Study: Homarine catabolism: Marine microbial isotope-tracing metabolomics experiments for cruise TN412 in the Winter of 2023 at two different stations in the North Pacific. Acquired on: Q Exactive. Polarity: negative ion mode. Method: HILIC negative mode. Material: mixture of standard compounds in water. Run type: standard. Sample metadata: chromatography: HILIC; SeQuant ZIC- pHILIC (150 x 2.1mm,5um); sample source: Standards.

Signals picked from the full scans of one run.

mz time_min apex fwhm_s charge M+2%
76.003 8.44 9.7e4 10 - -
94.003 8.44 6.1e4 11 - -
132.019 8.44 5.8e4 15 - -
94.040 8.44 4.8e4 7 - -
115.050 8.44 4.2e4 14 - -
88.987 8.44 4.2e4 32 - -
212.017 8.44 4.1e4 39 - -
151.062 8.44 3.8e4 24 - -
204.088 8.44 3.8e4 11 - -
187.073 8.44 3.6e4 8 - -
132.983 8.48 1.3e5 7 - -
190.062 8.48 1.2e5 5 - -
160.062 8.48 8.2e4 21 - -
207.088 8.48 6.6e4 18 - -
92.032 8.48 6.2e4 28 - -
174.067 8.48 6.1e4 23 - -
148.062 8.48 4.3e4 10 - -
176.082 8.48 4.2e4 10 - -
101.060 8.49 1.4e5 329 - -
264.109 8.49 8.2e4 18 - -
112.039 8.49 4.1e4 29 - -
87.019 8.49 3.8e4 20 - -
91.021 8.51 1.9e5 255 - -
61.036 8.51 8.7e4 44 - -
179.057 8.51 5.7e4 32 - -
337.906 8.51 4.3e4 24 - -
178.061 8.51 3.9e4 24 - -
96.976 8.53 2.1e5 291 - -
214.081 8.53 1.2e5 17 - -
115.039 8.53 6.9e4 58 - -
199.170 8.53 4.6e4 10 - -
129.055 8.53 4.5e4 13 - -
171.138 8.53 4.2e4 16 - -
61.003 8.54 8.0e4 27 - -
136.039 8.59 1.2e5 13 - -
162.959 8.59 1.1e5 33 - -
105.045 8.60 3.0e5 6 - -
115.003 8.60 4.5e4 38 - -
154.050 8.62 5.0e4 10 - -
109.051 8.62 3.7e4 6 - -
154.946 8.63 1.3e5 26 - -
79.029 8.63 4.5e4 8 - -
212.239 8.63 4.1e4 5 - -
61.017 8.65 4.1e5 6 - -
185.045 8.65 7.9e4 18 - -
72.992 8.65 4.8e4 36 - -
283.637 8.65 4.1e4 290 - -
203.093 8.65 3.8e4 6 - -
172.957 8.67 3.1e5 26 - -
194.905 8.67 9.2e4 29 - -
61.027 8.67 6.1e4 11 - -
97.065 8.67 5.8e4 24 - -
146.965 8.67 5.7e4 25 - -
210.078 8.67 5.5e4 10 - -
144.975 8.67 4.7e4 30 - -
246.930 8.70 8.0e4 21 - -
166.957 8.71 5.0e4 47 - -
61.027 8.71 4.8e4 8 - -
134.046 8.71 4.5e4 32 - -
76.003 8.73 7.8e4 13 - -
141.055 8.73 5.4e4 32 - -
188.057 8.73 4.5e4 7 - -
61.002 8.76 1.5e5 5 - -
257.939 8.76 4.8e4 22 - -
176.082 8.77 4.3e4 17 - -
188.939 8.79 8.6e4 39 - -
228.932 8.79 8.0e4 36 - -
61.037 8.79 6.7e4 12 - -
117.928 8.79 5.2e4 58 - -
116.927 8.81 4.0e5 49 - -
61.016 8.81 3.4e5 4 - -
138.030 8.81 5.8e4 28 - -
114.935 8.81 4.0e4 12 - -
72.992 8.82 5.5e4 9 - -
146.054 8.82 4.2e4 13 - -
188.093 8.84 7.4e4 38 - -
142.040 8.84 5.0e4 16 - -
61.027 8.87 6.6e4 18 - -
90.970 8.88 3.5e5 34 - -
471.943 8.88 4.8e4 9 - -
146.071 8.90 1.7e5 42 - -
159.017 8.91 8.1e4 9 - -
78.966 8.91 5.9e4 124 - -
102.055 8.93 2.8e5 16 - -
76.987 8.93 2.3e5 4 - -
98.966 8.93 5.9e4 29 - -
188.057 8.93 4.5e4 23 - -
61.043 8.93 3.8e4 7 - -
80.964 8.94 4.4e5 9 - -
82.029 8.94 3.6e5 30 - -
66.008 8.94 2.4e5 12 - -
139.050 8.94 5.8e4 36 - -
146.965 8.94 4.4e4 46 - -
76.003 8.96 6.1e4 6 - -
165.894 8.98 5.4e4 8 - -
104.042 8.98 4.5e4 10 - -
122.035 8.99 2.4e5 51 - -
182.824 8.99 1.7e5 7 - -
162.078 8.99 6.5e4 13 - -
158.071 8.99 6.0e4 55 - -
79.029 8.99 5.7e4 23 - -
212.236 8.99 5.4e4 18 - -
117.045 8.99 5.4e4 8 - -
180.841 8.99 4.0e4 5 - -
147.030 8.99 3.9e4 6 - -
254.882 9.01 9.5e4 8 - -
184.822 9.01 6.0e4 6 - -
105.045 9.02 4.5e5 17 - -
121.051 9.02 3.2e5 56 - -
252.884 9.02 8.7e4 8 - -
210.078 9.02 6.0e4 18 - -
142.040 9.02 5.5e4 6 - -
115.029 9.02 5.2e4 11 - -
239.140 9.02 4.1e4 7 - -
110.024 9.02 3.8e4 10 - -
169.051 9.02 3.5e4 26 - -
184.062 9.04 6.7e4 11 - -
163.896 9.04 6.6e4 8 - -
147.085 9.04 5.6e4 16 - -
301.888 9.04 4.3e4 7 - -
148.062 9.04 4.2e4 25 - -
180.826 9.05 8.6e4 6 - -
124.051 9.07 1.9e5 33 - -
150.030 9.07 6.4e4 31 - -
84.044 9.07 5.4e4 10 - -
204.088 9.07 4.2e4 17 - -
239.105 9.07 3.9e4 7 - -
214.081 9.10 1.2e5 18 - -
122.071 9.10 3.7e4 41 - -
196.062 9.11 4.5e4 20 - -
79.956 9.13 4.3e4 17 - -
84.027 9.14 5.9e4 75 - -
61.027 9.14 5.9e4 16 - -
61.008 9.14 4.1e4 5 - -
111.005 9.16 5.2e4 12 - -
137.046 9.16 4.0e4 16 - -
76.003 9.20 6.7e4 12 - -
61.027 9.20 6.0e4 20 - -
112.039 9.20 4.4e4 24 - -
94.040 9.20 4.1e4 17 - -
235.121 9.23 5.4e4 46 - -
196.062 9.25 4.9e4 8 - -
242.104 9.25 4.0e4 15 - -
110.024 9.25 4.0e4 18 - -
134.046 9.25 3.9e4 6 - -
147.030 9.25 3.6e4 14 - -
273.098 9.27 5.1e4 15 - -
61.001 9.28 2.2e5 6 - -
61.036 9.30 5.2e4 25 - -
80.964 9.31 4.4e5 42 - -
211.912 9.31 6.6e4 15 - -
173.957 9.31 5.3e4 42 - -
290.096 9.31 4.0e4 12 - -
61.017 9.33 3.7e5 6 - -
116.034 9.33 4.1e4 30 - -
234.106 9.34 5.5e4 16 - -
105.045 9.36 3.8e5 13 - -
61.037 9.36 5.3e4 12 - -
289.093 9.37 2.3e5 15 - -
166.957 9.37 5.3e4 27 - -
188.939 9.39 5.6e4 25 - -
116.047 9.40 1.2e5 15 - -
239.140 9.40 4.3e4 59 - -
233.103 9.42 4.0e5 17 - -
76.003 9.43 5.7e4 6 - -
210.078 9.43 4.9e4 18 - -
96.959 9.43 4.3e4 28 - -
61.017 9.45 4.5e5 7 - -
79.956 9.45 4.2e4 28 - -
179.057 9.47 3.9e4 34 - -
284.268 9.48 3.6e4 21 - -
268.071 9.50 3.8e4 17 - -
61.036 9.51 6.9e4 5 - -
246.930 9.51 5.3e4 19 - -
228.932 9.51 4.6e4 31 - -
172.957 9.53 4.4e5 43 - -
238.949 9.53 3.7e4 6 - -
95.979 9.54 2.6e5 326 - -
148.961 9.54 8.0e4 12 - -
134.981 9.54 4.9e4 17 - -
133.984 9.54 4.7e4 16 - -
194.905 9.56 1.1e5 36 - -
82.040 9.57 4.2e5 37 - -
122.035 9.57 2.0e5 8 - -
94.003 9.57 5.0e4 43 - -
122.071 9.57 3.9e4 11 - -
72.992 9.59 5.4e4 41 - -
137.046 9.59 4.5e4 22 - -
115.029 9.59 4.4e4 41 - -
226.912 9.59 3.5e4 12 - -
203.093 9.60 3.8e4 41 - -
87.019 9.60 3.7e4 27 - -
170.996 9.63 1.0e5 45 - -
161.046 9.65 9.0e4 19 - -
242.041 9.66 4.9e4 7 - -
61.017 9.70 3.0e5 7 - -
119.034 9.70 1.2e5 10 - -
169.051 9.70 5.0e4 38 - -
202.048 9.71 1.2e5 9 - -
148.062 9.71 4.2e4 12 - -
112.998 9.71 4.0e4 24 - -
103.039 9.73 3.9e5 18 - -
287.077 9.74 5.4e4 12 - -
188.093 9.74 4.8e4 14 - -
220.046 9.74 4.8e4 13 - -
122.071 9.74 3.8e4 13 - -
103.998 9.74 3.5e4 14 - -
138.030 9.76 5.2e4 37 - -
121.051 9.77 3.6e5 39 - -
105.045 9.77 3.4e5 21 - -
122.035 9.77 2.6e5 35 - -
115.075 9.77 2.1e5 201 - -
119.024 9.77 1.0e5 15 - -
227.088 9.77 8.2e4 12 - -
225.089 9.77 5.9e4 20 - -
61.037 9.77 5.4e4 18 - -
204.088 9.77 4.1e4 51 - -
117.045 9.77 4.0e4 21 - -
115.014 9.77 3.9e4 16 - -
211.074 9.77 3.7e4 8 - -
84.044 9.77 3.6e4 28 - -
209.090 9.80 1.5e5 12 - -
117.055 9.82 5.8e4 14 - -
72.008 9.82 4.9e4 55 - -
239.105 9.82 3.8e4 8 - -
80.964 9.85 4.2e5 23 - -
142.086 9.85 1.0e5 12 - -
114.547 9.85 6.0e4 10 - -
228.089 9.85 5.7e4 23 - -
212.236 9.85 4.9e4 17 - -
158.071 9.85 4.2e4 34 - -
230.103 9.87 1.6e5 9 - -
186.113 9.87 1.2e5 13 - -
61.004 9.87 7.5e4 23 - -
210.078 9.87 5.7e4 26 - -
136.891 9.87 5.1e4 8 - -
170.833 9.87 5.1e4 9 - -
200.057 9.87 4.6e4 9 - -
157.011 9.87 4.3e4 15 - -
196.062 9.87 4.2e4 15 - -
129.029 9.87 3.8e4 7 - -
134.894 9.88 1.0e5 8 - -
92.927 9.88 5.0e4 6 - -
210.931 9.88 4.6e4 10 - -
212.018 9.88 3.8e4 59 - -
72.992 9.90 4.1e4 9 - -
61.027 9.91 8.0e4 30 - -
117.091 9.91 7.0e4 84 - -
188.057 9.91 4.3e4 18 - -
257.939 9.91 3.8e4 24 - -
61.001 9.93 3.0e5 15 - -
208.934 9.93 9.3e4 12 - -
61.017 9.94 3.3e5 8 - -
93.045 9.96 3.7e4 9 - -
180.957 9.97 1.3e5 13 - -
162.959 9.97 5.1e4 25 - -
238.949 9.97 3.6e4 26 - -
61.036 9.99 6.3e4 32 - -
206.952 9.99 5.2e4 6 - -
246.930 10.01 3.6e4 28 - -
61.005 10.02 6.7e4 7 - -
61.017 10.04 3.6e5 5 - -
148.961 10.04 1.4e5 9 - -
110.024 10.04 5.0e4 61 - -
179.057 10.04 4.9e4 21 - -
115.029 10.05 4.9e4 26 - -
268.071 10.05 4.8e4 13 - -
178.061 10.07 4.2e4 48 - -
216.124 10.11 2.2e5 9 - -
338.004 10.11 4.8e4 5 - -
201.100 10.11 4.7e4 6 - -
215.092 10.13 5.3e4 24 - -
115.003 10.13 4.3e4 34 - -
260.114 10.14 7.4e4 8 - -
186.020 10.14 5.2e4 8 - -
61.027 10.16 7.0e4 12 - -
287.077 10.16 6.7e4 16 - -
83.013 10.16 6.1e4 28 - -
211.912 10.17 7.1e4 7 - -
61.017 10.19 3.4e5 5 - -
61.001 10.19 3.1e5 4 - -
148.062 10.20 3.6e4 12 - -
121.051 10.22 4.1e5 10 - -
118.040 10.22 3.2e5 31 - -
107.043 10.22 2.8e5 17 - -
122.035 10.22 2.5e5 8 - -
93.008 10.22 1.7e5 11 - -
198.078 10.22 1.3e5 16 - -
116.024 10.22 1.3e5 9 - -
202.073 10.22 1.0e5 7 - -
161.046 10.22 9.3e4 11 - -
185.083 10.22 7.6e4 16 - -
183.067 10.22 7.3e4 10 - -
160.062 10.22 7.0e4 8 - -
203.093 10.22 7.0e4 8 - -
76.003 10.22 6.8e4 6 - -
174.078 10.22 6.8e4 3 - -
79.029 10.22 6.6e4 6 - -
142.040 10.22 6.3e4 47 - -
228.089 10.22 5.6e4 18 - -
72.992 10.22 4.9e4 24 - -
162.078 10.22 4.9e4 12 - -
243.100 10.22 4.6e4 12 - -
200.057 10.22 3.9e4 16 - -
101.034 10.22 3.6e4 5 - -
214.082 10.23 1.2e5 9 - -
61.001 10.25 3.6e5 10 - -
151.039 10.25 4.2e4 102 - -
256.236 10.25 3.6e4 18 - -
201.078 10.26 6.5e4 10 - -
61.005 10.26 5.4e4 6 - -
100.003 10.26 4.0e4 25 - -
241.069 10.26 4.0e4 7 - -
148.961 10.28 2.8e5 4 - -
140.965 10.28 2.0e5 44 - -
134.981 10.28 1.7e5 5 - -
133.984 10.28 1.5e5 4 - -
102.027 10.28 1.5e5 57 - -
192.972 10.28 5.7e4 10 - -
113.060 10.28 5.3e4 26 - -
237.089 10.28 4.8e4 21 - -
128.034 10.28 3.6e4 36 - -
109.541 10.31 5.3e4 7 - -
174.954 10.31 3.8e4 5 - -
222.098 10.34 9.5e4 11 - -
405.097 10.34 7.0e4 16 - -
77.968 10.35 5.9e4 152 - -
196.062 10.35 4.2e4 11 - -
146.054 10.35 3.6e4 15 - -
120.056 10.37 4.4e5 58 - -
82.040 10.37 4.3e5 12 - -
61.017 10.37 3.8e5 8 - -
136.051 10.37 3.5e5 19 - -
81.045 10.37 3.3e5 70 - -
65.997 10.37 2.5e5 16 - -
124.051 10.37 2.2e5 17 - -
175.062 10.37 2.1e5 9 - -
108.019 10.37 2.0e5 4 - -
147.067 10.37 1.8e5 5 - -
138.066 10.37 1.4e5 10 - -
113.035 10.37 7.9e4 4 - -
135.055 10.37 7.6e4 27 - -
76.003 10.37 7.6e4 14 - -
140.046 10.37 7.2e4 9 - -
108.039 10.37 6.7e4 5 - -
139.050 10.37 6.0e4 37 - -
94.003 10.37 6.0e4 35 - -
166.062 10.37 5.9e4 10 - -
191.057 10.37 5.7e4 27 - -
122.071 10.37 5.1e4 20 - -
138.030 10.37 4.7e4 26 - -
93.045 10.37 4.4e4 13 - -
137.046 10.37 4.1e4 37 - -
132.019 10.37 4.1e4 17 - -
188.093 10.37 4.0e4 4 - -
156.056 10.39 6.3e4 22 - -
146.024 10.39 4.4e4 20 - -
134.046 10.42 7.3e4 20 - -
235.121 10.42 4.7e4 17 - -
151.050 10.42 4.7e4 23 - -
242.104 10.43 3.9e4 21 - -
144.102 10.45 9.0e4 10 - -
61.004 10.49 5.9e4 15 - -
239.140 10.49 4.3e4 13 - -
61.037 10.51 3.7e4 6 - -
225.089 10.52 4.9e4 13 - -
188.057 10.52 3.9e4 12 - -
199.073 10.52 3.7e4 6 - -
72.992 10.52 3.7e4 12 - -
93.045 10.57 4.1e4 4 - -
228.089 10.57 3.9e4 5 - -
97.003 10.60 3.1e5 10 - -
61.002 10.60 1.8e5 8 - -
114.030 10.60 6.8e4 13 - -
166.061 10.60 3.6e4 8 - -
61.115 10.61 2.0e5 26 - -
61.043 10.61 3.7e4 17 - -
268.071 10.61 3.6e4 16 - -
176.082 10.63 5.1e4 8 - -
115.003 10.63 4.9e4 32 - -
157.011 10.63 3.9e4 20 - -
204.088 10.63 3.8e4 19 - -
71.013 10.65 4.9e4 43 - -
88.003 10.65 3.7e4 26 - -
61.017 10.66 3.6e5 11 - -
158.071 10.66 4.9e4 48 - -
79.029 10.66 4.6e4 15 - -
121.059 10.66 4.0e4 5 - -
211.277 10.66 4.0e4 17 - -
117.045 10.66 3.9e4 11 - -
190.974 10.68 5.3e4 23 - -
287.077 10.68 4.3e4 7 - -
116.071 10.69 2.4e5 8 - -
200.041 10.69 1.3e5 8 - -
182.043 10.69 1.1e5 10 - -
206.952 10.69 3.9e4 18 - -
240.034 10.71 4.0e4 6 - -
284.268 10.71 4.0e4 8 - -
212.240 10.72 3.8e4 7 - -
201.078 10.75 5.5e4 80 - -
